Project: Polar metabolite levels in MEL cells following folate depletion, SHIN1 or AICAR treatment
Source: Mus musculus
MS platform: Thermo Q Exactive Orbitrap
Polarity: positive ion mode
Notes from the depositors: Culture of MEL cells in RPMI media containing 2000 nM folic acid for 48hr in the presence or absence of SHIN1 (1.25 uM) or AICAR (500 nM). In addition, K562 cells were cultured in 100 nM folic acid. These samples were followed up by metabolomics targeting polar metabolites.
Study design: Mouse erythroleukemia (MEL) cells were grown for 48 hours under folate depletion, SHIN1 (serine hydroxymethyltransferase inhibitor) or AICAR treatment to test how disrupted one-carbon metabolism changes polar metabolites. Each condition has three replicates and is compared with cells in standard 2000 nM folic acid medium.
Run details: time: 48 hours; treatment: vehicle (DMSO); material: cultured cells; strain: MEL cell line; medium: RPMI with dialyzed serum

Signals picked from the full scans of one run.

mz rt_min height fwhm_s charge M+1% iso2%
539.158 3.40 2.3e5 14 - - -
295.102 3.40 4.2e5 10 - - -
587.142 3.42 1.6e6 14 - - -
288.119 3.42 1.5e6 15 1 11 -
428.107 3.42 9.5e5 15 - - -
275.124 3.42 5.3e5 18 - - -
451.008 3.42 4.0e5 11 - - -
276.020 3.42 3.8e5 15 - - -
256.082 3.42 3.2e5 11 - - -
325.971 3.42 3.0e5 11 - - -
261.072 3.42 2.9e5 10 - - -
386.074 3.42 2.8e5 9 - - -
345.079 3.42 2.8e5 16 - - -
303.071 3.42 2.4e5 14 - - -
178.071 3.42 2.3e5 20 - - -
322.077 3.42 2.3e5 10 - - -
270.060 3.42 2.1e5 9 - - -
326.146 3.42 1.2e6 11 - - -
432.104 3.42 3.6e5 12 - - -
277.016 3.44 1.4e6 16 - - -
105.055 3.44 1.2e6 13 - - -
236.998 3.44 8.1e5 24 - - -
293.103 3.44 7.9e5 10 - - -
352.122 3.44 6.7e5 13 - - -
109.040 3.44 6.6e5 13 - - -
273.060 3.44 6.4e5 13 - - -
347.054 3.44 5.3e5 10 - - -
274.057 3.44 4.4e5 13 - - -
159.046 3.44 3.8e5 14 - - -
232.045 3.44 3.7e5 17 - - -
115.039 3.44 3.2e5 16 - - -
244.043 3.44 3.0e5 9 - - -
386.129 3.44 2.8e5 10 - - -
186.059 3.44 2.5e5 6 - - -
392.136 3.44 2.4e5 4 - - -
248.082 3.44 2.3e5 7 - - -
330.084 3.45 1.0e6 15 - - -
275.088 3.47 1.7e6 15 - - -
208.082 3.47 1.7e6 19 - - -
190.035 3.47 1.1e6 20 - - -
231.067 3.47 1.0e6 13 - - -
276.077 3.47 1.0e6 13 - - -
373.055 3.47 9.6e5 13 - - -
121.076 3.47 7.4e5 21 - - -
244.093 3.47 7.3e5 17 - - -
129.036 3.47 6.7e5 14 - - -
439.173 3.47 6.2e5 14 - - -
139.087 3.47 6.1e5 13 - - -
404.103 3.47 5.2e5 13 - - -
165.014 3.47 5.1e5 13 - - -
377.136 3.47 4.2e5 14 - - -
144.029 3.47 3.8e5 13 - - -
230.990 3.47 3.5e5 10 - - -
87.044 3.47 3.1e5 13 - - -
366.118 3.47 3.1e5 17 - - -
397.114 3.47 3.1e5 17 - - -
274.065 3.47 3.0e5 15 - - -
412.162 3.47 2.8e5 13 - - -
420.114 3.47 2.8e5 23 - - -
242.114 3.47 2.7e5 10 - - -
81.530 3.47 2.7e5 10 - - -
220.093 3.47 2.4e5 7 - - -
790.622 3.47 2.1e5 7 - - -
340.124 3.47 1.0e6 13 1 14 -
434.058 3.47 8.1e5 13 - - -
389.029 3.47 4.4e5 13 - - -
501.170 3.49 1.6e6 13 - - -
435.055 3.49 1.5e6 16 1 18 -
249.078 3.49 1.2e6 14 - - -
137.071 3.49 1.1e6 13 - - -
482.172 3.49 7.0e5 13 - - -
345.136 3.49 6.8e5 11 1 8 -
354.157 3.49 6.7e5 17 - - -
128.034 3.49 5.1e5 11 - - -
451.030 3.49 4.7e5 3 - - -
141.036 3.49 4.4e5 10 - - -
364.116 3.49 4.4e5 13 - - -
432.095 3.49 3.7e5 11 - - -
526.139 3.49 3.5e5 16 - - -
340.064 3.49 3.3e5 4 - - -
427.137 3.49 3.2e5 16 - - -
201.057 3.49 3.0e5 9 - - -
292.990 3.49 3.0e5 16 - - -
397.126 3.49 2.7e5 13 - - -
109.076 3.49 2.6e5 9 - - -
403.066 3.49 2.4e5 11 - - -
489.120 3.49 2.4e5 10 - - -
131.051 3.49 2.3e5 6 - - -
253.067 3.49 2.3e5 6 - - -
171.040 3.51 7.0e5 16 - - -
128.090 3.51 4.9e5 23 - - -
332.084 3.51 4.6e5 14 - - -
153.066 3.51 3.9e5 14 - - -
213.124 3.51 3.8e5 13 - - -
339.060 3.51 2.7e5 13 - - -
293.093 3.51 2.6e5 9 - - -
414.168 3.51 2.4e5 13 - - -
380.136 3.52 1.2e6 10 - - -
186.090 3.54 1.3e6 19 - - -
398.110 3.54 1.1e6 20 1 6 -
